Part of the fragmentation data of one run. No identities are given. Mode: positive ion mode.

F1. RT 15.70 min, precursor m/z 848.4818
[85.0290,7.8], [87.0445,3.3], [92.0461,3.6], [97.0287,3.9], [107.9670,4.2], [127.0390,8.6], [141.0542,3.3], [145.0491,13.2], [159.0648,7.4], [163.0595,15.1]
[177.0756,9.0], [198.9741,6.8], [239.2357,27.9], [313.2722,100.0], [314.2756,15.7], [331.2819,17.2], [779.4743,3.1]

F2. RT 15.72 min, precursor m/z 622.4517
[73.0289,4.5], [86.0352,12.0], [104.1070,3.9], [107.9665,6.1], [171.0757,13.9], [172.0593,3.7], [211.0816,100.0], [212.0851,8.0], [473.4046,5.6], [501.4004,5.9]
[502.3899,8.8], [558.4374,11.0], [559.4330,7.5], [576.4441,12.0], [577.4497,4.8]

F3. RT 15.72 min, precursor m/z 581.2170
[107.9667,4.9], [167.9790,10.9], [435.1860,56.0], [436.1904,11.9], [496.2390,100.0], [497.2425,26.0]

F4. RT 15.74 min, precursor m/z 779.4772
[81.0703,3.3], [83.0858,3.2], [95.0858,7.7], [198.9736,59.3], [206.0177,5.8], [216.9840,5.6], [261.0249,9.5], [275.0428,10.1], [279.0378,8.0], [291.0369,6.2]
[293.0530,22.9], [311.0639,3.1], [321.0478,100.0], [322.0500,6.1], [360.1782,7.5], [362.0727,7.4], [437.0943,17.8], [455.1052,29.9], [555.2825,8.5], [589.5153,20.9]
[590.5176,9.2], [591.5328,27.1], [605.5381,5.8], [717.3322,9.1], [779.4731,44.5]

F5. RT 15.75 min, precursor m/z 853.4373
[701.3683,100.0], [702.3710,15.6], [723.3523,3.2], [853.4357,67.2]

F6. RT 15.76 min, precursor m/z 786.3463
[195.0022,15.6], [701.3682,100.0], [702.3717,39.9], [703.3739,3.5]

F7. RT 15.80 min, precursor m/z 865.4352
[107.9670,19.7], [169.8342,4.0], [198.9738,19.4], [256.0746,3.4], [291.0364,4.8], [293.0534,7.6], [321.0474,66.7], [362.0774,4.6], [437.0962,12.6], [441.8568,6.6]
[455.1030,26.3], [456.1080,5.4], [477.0871,56.6], [478.0915,8.1], [496.2469,5.0], [540.0805,17.0], [541.2688,4.4], [563.2471,6.8], [578.7428,3.9], [593.2410,5.1]
[701.3763,5.3], [702.3754,4.2], [717.3371,25.6], [718.3360,13.7], [739.3162,31.7], [740.3204,12.4], [779.4689,26.3], [780.4781,18.2], [802.3087,13.4], [818.2496,4.3]
[865.4377,100.0]

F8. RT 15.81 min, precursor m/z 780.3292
[107.9667,4.7], [198.9734,25.3], [206.0186,3.5], [261.0262,8.5], [275.0420,8.2], [279.0378,6.6], [291.0379,5.2], [293.0526,26.4], [294.0552,3.9], [302.0527,3.4]
[309.0485,6.7], [311.0624,6.9], [316.0690,4.3], [321.0477,100.0], [322.0508,9.7], [334.0794,3.2], [339.0570,5.8], [362.0741,5.7], [381.0700,3.8], [437.0943,15.5]
[438.0974,3.2], [455.1052,34.2], [456.1091,4.6], [541.2658,5.4], [555.2849,5.5], [573.2548,7.9], [589.5145,5.0], [590.5195,4.0], [591.5315,17.8], [592.5341,8.7]
[717.3336,8.8], [718.3354,3.2]

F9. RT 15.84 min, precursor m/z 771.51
[195.0022,100.0], [196.0052,3.3], [577.5161,9.3], [578.5181,4.8], [599.5020,3.8], [701.3682,24.1], [702.3715,26.0], [703.3751,6.8]

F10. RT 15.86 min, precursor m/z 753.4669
[73.0288,3.1], [81.0701,4.3], [95.0856,4.5], [107.0855,3.1], [109.1014,3.7], [119.0855,7.2], [133.1009,4.0], [145.1007,6.7], [159.1164,3.7], [175.1476,5.3]
[187.0570,100.0], [188.0604,5.7], [197.1318,3.3], [206.0177,4.2], [228.0833,5.0], [483.3215,5.5], [563.5016,30.3], [564.5054,13.5], [589.3992,35.3], [590.4034,16.6]
[753.4669,8.0]

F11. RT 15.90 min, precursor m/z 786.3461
[107.9668,11.0], [184.0728,3.1], [192.9436,5.4], [195.0022,100.0], [196.0054,4.8], [277.9210,9.5], [362.8986,5.3], [591.5333,8.6], [701.3683,55.3], [702.3729,24.0]

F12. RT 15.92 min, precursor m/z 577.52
[55.0548,6.1], [57.0705,24.0], [67.0547,10.7], [69.0704,24.3], [71.0497,15.6], [71.0861,23.0], [73.0288,3.7], [81.0702,39.9], [83.0858,58.7], [84.0893,3.7]
[85.0651,6.9], [85.1015,16.0], [95.0857,49.9], [97.1014,100.0], [98.1046,6.1], [99.1169,3.1], [107.9666,4.0], [109.1012,39.2], [111.1168,66.9], [112.1200,5.4]
[123.1166,29.0], [124.1197,3.2], [125.1323,35.4], [126.1356,3.6], [137.1321,23.1], [139.1476,11.8], [151.1476,12.0], [153.1633,4.8], [165.1634,6.5], [179.1786,3.1]
[361.3815,15.2], [362.3836,4.3], [379.3917,46.0], [380.3953,14.2], [511.2853,28.0], [577.5161,6.7]

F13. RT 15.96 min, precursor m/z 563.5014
[55.0551,5.7], [57.0705,42.0], [67.0548,19.1], [69.0704,40.0], [71.0860,41.1], [81.0702,56.6], [83.0858,55.0], [85.1014,29.0], [89.0601,6.2], [92.0395,11.5]
[95.0857,81.6], [97.1013,41.3], [107.9669,40.0], [109.1012,49.7], [111.1168,20.0], [121.1009,16.9], [123.1167,33.9], [125.1324,5.3], [135.1168,22.7], [137.1316,14.8]
[149.1319,17.1], [151.1473,7.1], [173.0782,6.4], [233.2251,7.7], [239.2361,21.0], [251.2362,11.7], [259.1429,18.1], [311.2572,38.1], [312.2596,5.5], [313.2718,12.5]
[435.1834,17.4], [478.2213,13.6], [496.2384,31.5], [502.1470,6.0], [561.5039,17.2], [563.5008,100.0]

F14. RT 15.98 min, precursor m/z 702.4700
[96.0447,23.9], [107.9668,100.0], [126.0547,5.2], [144.0648,7.1], [162.0210,22.8], [179.0480,75.0], [180.0311,14.0], [192.9438,36.8], [233.0571,4.3], [269.2626,4.1]
[277.9208,64.8], [362.8979,18.2], [367.2942,23.4], [377.3756,5.6], [391.3372,4.2], [409.3501,7.3], [452.3900,19.1], [537.4056,37.0], [538.4081,12.3], [539.3160,53.4]
[540.3222,13.4], [555.4166,30.5], [556.4202,13.6], [563.5043,13.4], [586.8300,4.1], [627.4377,25.1], [628.4452,5.8]

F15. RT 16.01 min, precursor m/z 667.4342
[107.9667,3.6], [599.4468,100.0], [600.4503,41.5], [621.4282,10.3], [622.4301,4.0]

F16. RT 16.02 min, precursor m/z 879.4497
[70.9445,1.7], [83.9907,1.8], [107.9667,2.8], [148.9536,1.7], [198.9740,12.2], [217.1044,3.4], [299.2578,12.7], [314.0348,2.2], [403.0407,1.9], [429.9314,2.1]
[532.4359,2.2], [541.3258,2.7], [599.4495,3.1], [666.2468,2.1], [709.1667,2.0], [793.4919,14.5], [794.4959,3.6], [879.4506,100.0]

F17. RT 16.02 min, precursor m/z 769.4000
[187.0575,3.8], [195.0023,19.0], [578.5211,3.2], [599.4466,100.0], [600.4503,44.9], [701.3681,6.5], [702.3726,3.2]

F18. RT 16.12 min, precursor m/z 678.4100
[92.0467,54.7], [100.9018,11.1], [337.2035,21.4], [365.2326,15.1], [407.3146,14.7], [453.3646,96.1], [454.3667,16.4], [467.3067,26.7], [469.3503,15.3], [471.3700,61.9]
[515.3170,100.0], [615.4109,86.6], [616.4142,42.1]

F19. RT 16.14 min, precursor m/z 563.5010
[55.0549,5.9], [57.0705,39.5], [59.0609,5.1], [67.0547,14.6], [69.0704,33.4], [71.0861,44.9], [81.0703,47.4], [83.0859,52.2], [85.1015,29.3], [89.0598,13.6]
[92.0388,11.7], [93.0701,5.9], [95.0858,62.5], [97.1012,38.4], [107.9665,6.7], [109.1011,38.9], [111.1167,17.0], [121.1009,20.6], [123.1164,23.3], [125.1320,4.3]
[133.0857,17.7], [135.1167,21.8], [137.1320,14.0], [149.1319,14.0], [151.1477,4.7], [155.0104,4.6], [163.1476,4.5], [233.2254,5.3], [239.2364,21.8], [251.2362,11.7]
[259.1439,21.1], [311.2563,29.6], [312.2608,5.3], [478.2194,4.4], [561.5062,10.7], [563.5006,100.0]

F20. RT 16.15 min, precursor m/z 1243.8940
[599.4471,100.0], [600.4506,29.2], [621.4289,20.4], [622.4321,5.8]

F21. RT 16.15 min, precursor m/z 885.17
[308.2094,12.3], [308.7113,5.1], [328.7223,8.7], [329.2243,3.3], [434.3868,3.6], [515.4129,31.6], [515.9141,23.0], [516.4155,8.2], [578.4282,17.4], [578.9290,11.7]
[579.4307,4.8], [596.4386,100.0], [596.9404,82.6], [597.4420,32.0], [597.9420,8.9], [598.4393,5.3], [599.4470,4.3]

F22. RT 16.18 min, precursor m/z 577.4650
[55.0548,5.2], [57.0705,19.9], [67.0547,10.1], [69.0704,24.1], [71.0496,15.9], [71.0860,21.4], [81.0702,36.3], [83.0858,56.6], [85.0650,7.2], [85.1015,15.4]
[95.0857,42.7], [97.1013,100.0], [98.1047,6.8], [109.1011,36.9], [111.1167,62.8], [112.1200,5.2], [123.1166,29.4], [124.1201,3.3], [125.1322,33.9], [137.1319,21.3]
[139.1476,12.2], [151.1477,11.0], [153.1635,4.8], [165.1632,5.6], [167.1789,3.7], [179.1786,3.6], [361.3809,16.3], [362.3838,5.9], [379.3915,44.2], [380.3950,13.1]

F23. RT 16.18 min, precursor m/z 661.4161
[184.0730,14.6], [407.3181,13.3], [408.3208,3.3], [421.3332,3.9], [423.3076,7.4], [425.3286,13.6], [426.3305,3.5], [439.3422,4.6], [451.3437,34.0], [452.3478,10.6]
[453.3593,100.0], [454.3627,30.2], [469.3549,13.4], [470.3571,5.6], [471.3697,54.7], [472.3727,17.8], [492.3712,3.9], [494.3853,15.2], [495.3866,5.5], [499.3621,5.2]
[513.3825,8.2], [514.3846,3.4], [525.3805,9.9], [526.3829,5.3], [555.3906,32.3], [556.3932,10.5], [597.4018,26.0], [598.4097,9.3], [599.4503,10.2], [600.4523,8.2]
[601.4531,3.5], [615.4116,87.6], [616.4141,37.7], [633.4184,6.8], [659.4651,4.9]

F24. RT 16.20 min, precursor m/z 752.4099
[563.5008,18.2], [564.5048,7.1], [578.5211,5.2], [599.4467,100.0], [600.4498,36.3], [601.4524,3.1]

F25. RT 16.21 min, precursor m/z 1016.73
[216.0622,3.3], [268.2617,4.2], [299.2566,100.0], [300.2603,12.3], [377.0603,10.5], [379.2237,9.3], [422.2644,15.4], [440.2754,12.6], [599.4460,38.5], [600.4489,4.9]
[700.3865,9.2]

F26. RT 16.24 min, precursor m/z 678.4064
[201.0412,9.3], [203.0570,5.1], [236.9884,9.1], [337.2020,29.2], [351.2166,15.9], [365.2330,7.9], [407.3167,11.6], [421.2900,16.2], [423.3114,13.6], [425.3295,18.0]
[434.2988,5.0], [449.2881,9.1], [451.3416,37.5], [452.3520,4.9], [453.3063,15.5], [453.3673,96.9], [454.3664,27.2], [467.3009,36.0], [468.3111,5.3], [469.3192,25.1]
[471.3698,61.4], [472.3735,18.1], [494.3826,18.3], [495.3883,5.1], [511.3278,14.1], [513.3782,12.5], [515.3146,9.7], [525.3799,11.1], [555.3902,28.6], [556.3953,8.8]
[597.4020,28.3], [598.4014,9.2], [613.3572,13.7], [615.4108,100.0], [616.4177,36.0], [631.3682,11.2]

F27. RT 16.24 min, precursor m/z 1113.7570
[537.3011,100.0], [538.3041,27.0], [599.4466,84.1], [600.4498,27.6]

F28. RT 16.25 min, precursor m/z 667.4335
[599.4465,100.0], [600.4501,39.1], [621.4289,10.5], [622.4321,3.9]

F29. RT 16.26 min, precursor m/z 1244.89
[599.4469,100.0], [600.4501,39.8], [601.4534,7.1], [621.4286,20.0], [622.4321,7.9]

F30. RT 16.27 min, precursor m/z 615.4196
[57.0704,3.5], [71.0862,4.5], [89.0599,4.9], [92.0386,10.7], [95.0854,3.4], [97.1011,3.5], [107.9669,5.5], [208.9161,3.3], [399.8623,3.4], [475.4099,5.3]
[581.8836,3.5], [613.3320,10.1], [613.4507,100.0]

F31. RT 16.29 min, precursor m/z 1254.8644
[453.3686,7.3], [471.3698,5.7], [555.3903,4.7], [597.4002,3.8], [599.4484,5.1], [615.4116,40.8], [616.4142,11.2], [631.3690,5.2], [633.4203,3.3], [677.3637,12.5]
[678.4067,100.0], [679.4102,29.2]

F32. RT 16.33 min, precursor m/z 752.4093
[73.0288,3.1], [563.5012,19.2], [564.5048,8.3], [578.5201,3.9], [599.4466,100.0], [600.4499,35.5]

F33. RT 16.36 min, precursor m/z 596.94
[71.0861,3.2], [83.0857,3.4], [97.1013,6.0], [111.1167,4.0], [299.2043,15.8], [299.7070,3.3], [308.2092,100.0], [308.7112,34.8], [309.2125,11.2], [317.2142,24.8]
[317.7165,8.3], [319.7180,3.3], [328.7225,20.5], [329.2248,8.2], [380.3943,3.9], [434.3864,9.6], [434.8876,4.5], [435.3818,5.3], [497.4006,4.0], [515.4131,15.5]
[515.9139,11.6], [516.4188,3.5], [578.4292,7.4], [578.9319,4.0], [579.4317,3.3], [596.9419,7.5]

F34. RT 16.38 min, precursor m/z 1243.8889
[599.4468,100.0], [600.4501,30.4], [621.4286,19.8], [622.4316,5.8]

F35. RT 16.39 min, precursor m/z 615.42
[89.0600,7.2], [92.0389,7.5], [107.9664,3.3], [613.3324,7.5], [613.4550,100.0]

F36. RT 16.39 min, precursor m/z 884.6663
[308.2091,12.8], [308.7112,4.9], [328.7226,8.1], [329.2242,3.7], [434.3880,3.1], [515.4125,31.2], [515.9142,21.4], [516.4161,8.4], [578.4279,15.7], [578.9301,12.1]
[579.4290,4.9], [595.4304,3.7], [595.9344,3.1], [596.4385,100.0], [596.9402,78.9], [597.4414,32.3], [597.9419,8.6], [598.4387,4.5], [599.4469,3.6]

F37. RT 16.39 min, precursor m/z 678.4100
[176.9685,6.2], [183.0518,9.7], [189.0414,6.0], [201.0418,6.1], [236.9892,12.3], [323.1875,5.8], [337.2026,36.0], [351.2183,15.2], [378.2274,5.9], [407.3183,13.3]
[421.2931,21.2], [425.3293,12.5], [449.2920,16.6], [451.3019,26.1], [451.3467,25.8], [453.3143,34.9], [453.3599,83.4], [454.3683,26.8], [467.2997,52.6], [468.3107,10.8]
[469.3104,25.9], [471.3715,62.8], [472.3740,11.6], [494.3862,15.9], [511.3294,18.0], [515.2773,10.9], [516.3546,12.5], [525.3811,10.2], [555.3896,26.1], [556.3945,14.3]
[597.4013,28.6], [598.4021,10.9], [613.3575,15.1], [615.4122,100.0], [616.4138,38.3], [631.3729,18.1]

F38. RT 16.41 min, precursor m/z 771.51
[195.0021,74.9], [577.5158,7.3], [599.4457,100.0], [600.4493,81.2], [601.4527,24.0], [602.4570,4.5]

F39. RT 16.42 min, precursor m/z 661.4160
[184.0725,11.1], [407.3174,13.4], [423.3120,7.7], [425.3277,12.0], [437.3258,4.8], [439.3438,5.4], [451.3441,40.7], [452.3461,11.3], [453.3593,100.0], [454.3620,31.6]
[469.3546,13.6], [470.3561,4.7], [471.3700,53.9], [472.3730,17.0], [493.3528,8.9], [494.3862,20.8], [495.3870,6.2], [499.3642,4.5], [513.3784,7.8], [525.3782,11.2]
[555.3903,28.7], [556.3940,11.1], [563.5028,4.1], [597.4015,27.1], [598.4058,9.5], [599.4477,16.5], [600.4482,11.0], [601.4495,6.2], [615.4113,89.6], [616.4146,35.7]
[633.4200,10.5], [634.4198,5.1], [659.4636,4.6]

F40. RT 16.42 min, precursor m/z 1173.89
[596.4386,3.3], [597.4313,38.0], [598.4348,11.5], [599.4462,100.0]

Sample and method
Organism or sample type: Nostoc punctiforme
Acquired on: Q Exactive
Study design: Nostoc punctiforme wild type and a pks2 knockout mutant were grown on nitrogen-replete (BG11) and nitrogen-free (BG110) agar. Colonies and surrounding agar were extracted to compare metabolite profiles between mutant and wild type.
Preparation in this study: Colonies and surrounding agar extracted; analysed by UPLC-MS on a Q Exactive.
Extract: colony and surrounding agar
Genotype: wild type
Strain: ATCC 29133 (PCC 73102)
Dataset: Nostoc punctiforme ATCC 29133
